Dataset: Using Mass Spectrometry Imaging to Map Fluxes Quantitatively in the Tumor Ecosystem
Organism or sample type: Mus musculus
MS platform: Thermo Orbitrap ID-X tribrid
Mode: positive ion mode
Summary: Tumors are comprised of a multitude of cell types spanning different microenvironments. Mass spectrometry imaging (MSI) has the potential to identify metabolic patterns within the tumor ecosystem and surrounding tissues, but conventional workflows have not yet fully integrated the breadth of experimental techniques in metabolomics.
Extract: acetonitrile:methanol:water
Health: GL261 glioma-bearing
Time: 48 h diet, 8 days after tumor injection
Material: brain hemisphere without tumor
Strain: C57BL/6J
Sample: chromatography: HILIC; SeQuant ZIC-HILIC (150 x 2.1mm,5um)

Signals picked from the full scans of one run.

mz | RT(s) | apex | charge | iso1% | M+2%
372.045 | 436 | 4.9e3 | - | - | -
359.962 | 436 | 3.9e3 | - | - | -
379.936 | 437 | 5.1e4 | - | - | -
198.096 | 437 | 2.7e4 | - | - | -
148.060 | 437 | 2.5e4 | - | - | -
422.979 | 437 | 1.9e4 | - | - | -
97.028 | 437 | 1.3e4 | - | - | -
121.086 | 437 | 1.2e4 | - | - | -
358.876 | 437 | 1.2e4 | - | - | -
261.985 | 437 | 9.8e3 | - | - | -
89.115 | 437 | 9.0e3 | - | - | -
476.827 | 437 | 5.9e3 | - | - | -
221.077 | 437 | 5.1e3 | - | - | -
556.793 | 437 | 4.3e3 | - | - | -
457.939 | 437 | 4.0e3 | - | - | -
146.116 | 439 | 3.4e4 | - | - | -
105.074 | 439 | 3.4e4 | - | - | -
149.083 | 439 | 2.2e4 | - | - | -
89.051 | 439 | 1.4e4 | - | - | -
86.096 | 439 | 1.1e4 | - | - | -
99.055 | 439 | 5.9e3 | - | - | -
74.060 | 439 | 4.6e3 | - | - | -
147.121 | 441 | 6.1e4 | - | - | -
190.107 | 441 | 2.0e4 | - | - | -
401.918 | 441 | 1.6e4 | - | - | -
150.067 | 441 | 1.5e4 | - | - | -
120.066 | 441 | 1.4e4 | - | - | -
279.048 | 441 | 1.2e4 | - | - | -
788.617 | 441 | 1.2e4 | 1 | 47 | -
220.100 | 441 | 8.1e3 | - | - | -
763.600 | 441 | 7.4e3 | - | - | -
104.107 | 441 | 6.3e3 | - | - | -
204.117 | 441 | 5.1e3 | - | - | -
313.102 | 441 | 5.0e3 | - | - | -
239.133 | 441 | 3.7e3 | - | - | -
154.123 | 441 | 3.3e3 | - | - | -
383.116 | 443 | 6.6e4 | 1 | 14 | -
148.124 | 443 | 4.9e4 | - | - | -
262.051 | 443 | 4.9e4 | - | - | -
442.151 | 443 | 4.8e4 | - | - | -
308.091 | 443 | 4.6e4 | - | - | -
312.104 | 443 | 4.3e4 | - | - | -
311.101 | 443 | 4.0e4 | - | - | -
443.154 | 443 | 4.0e4 | - | - | -
299.970 | 443 | 3.8e4 | - | - | -
216.087 | 443 | 3.8e4 | - | - | -
445.160 | 443 | 3.5e4 | - | - | -
444.157 | 443 | 3.4e4 | - | - | -
446.164 | 443 | 3.1e4 | - | - | -
341.087 | 443 | 2.9e4 | - | - | -
310.098 | 443 | 2.5e4 | - | - | -
173.478 | 443 | 2.4e4 | - | - | -
237.127 | 443 | 2.4e4 | - | - | -
734.570 | 443 | 2.4e4 | 1 | 49 | -
447.167 | 443 | 2.3e4 | 1 | 46 | -
203.049 | 443 | 2.3e4 | - | - | -
309.094 | 443 | 2.2e4 | - | - | -
93.045 | 443 | 2.0e4 | - | - | -
760.585 | 443 | 1.9e4 | - | - | -
170.092 | 443 | 1.9e4 | - | - | -
256.928 | 443 | 1.7e4 | - | - | -
731.606 | 443 | 1.6e4 | 1 | 58 | -
203.085 | 443 | 1.5e4 | - | - | -
236.123 | 443 | 1.5e4 | - | - | -
439.140 | 443 | 1.3e4 | - | - | -
278.910 | 443 | 1.2e4 | - | - | -
209.073 | 443 | 1.1e4 | - | - | -
220.004 | 443 | 1.0e4 | - | - | -
437.134 | 443 | 1.0e4 | - | - | -
316.904 | 443 | 8.7e3 | - | - | -
439.903 | 443 | 8.6e3 | - | - | -
396.861 | 443 | 8.0e3 | - | - | -
316.895 | 443 | 7.7e3 | - | - | -
389.136 | 443 | 7.6e3 | - | - | -
74.096 | 443 | 7.1e3 | - | - | -
359.937 | 443 | 6.7e3 | - | - | -
762.600 | 443 | 6.4e3 | - | - | -
179.048 | 443 | 6.4e3 | - | - | -
219.026 | 443 | 6.0e3 | - | - | -
241.155 | 443 | 5.5e3 | - | - | -
276.144 | 443 | 5.4e3 | - | - | -
142.948 | 443 | 5.3e3 | - | - | -
343.012 | 443 | 5.0e3 | - | - | -
125.107 | 443 | 4.8e3 | - | - | -
240.136 | 443 | 4.3e3 | - | - | -
120.081 | 443 | 3.4e3 | - | - | -
78.009 | 443 | 2.8e3 | - | - | -
100.112 | 443 | 2.8e3 | - | - | -
115.069 | 443 | 2.7e3 | - | - | -
110.060 | 443 | 2.7e3 | - | - | -
213.123 | 443 | 2.6e3 | - | - | -
313.108 | 445 | 6.7e4 | 1 | 36 | 22
441.147 | 445 | 3.0e4 | - | - | -
440.144 | 445 | 2.3e4 | - | - | -
158.154 | 445 | 2.0e4 | - | - | -
562.155 | 445 | 1.9e4 | - | - | -
95.060 | 445 | 1.3e4 | - | - | -
321.952 | 445 | 1.0e4 | - | - | -
102.055 | 445 | 1.0e4 | - | - | -
438.137 | 445 | 9.4e3 | - | - | -
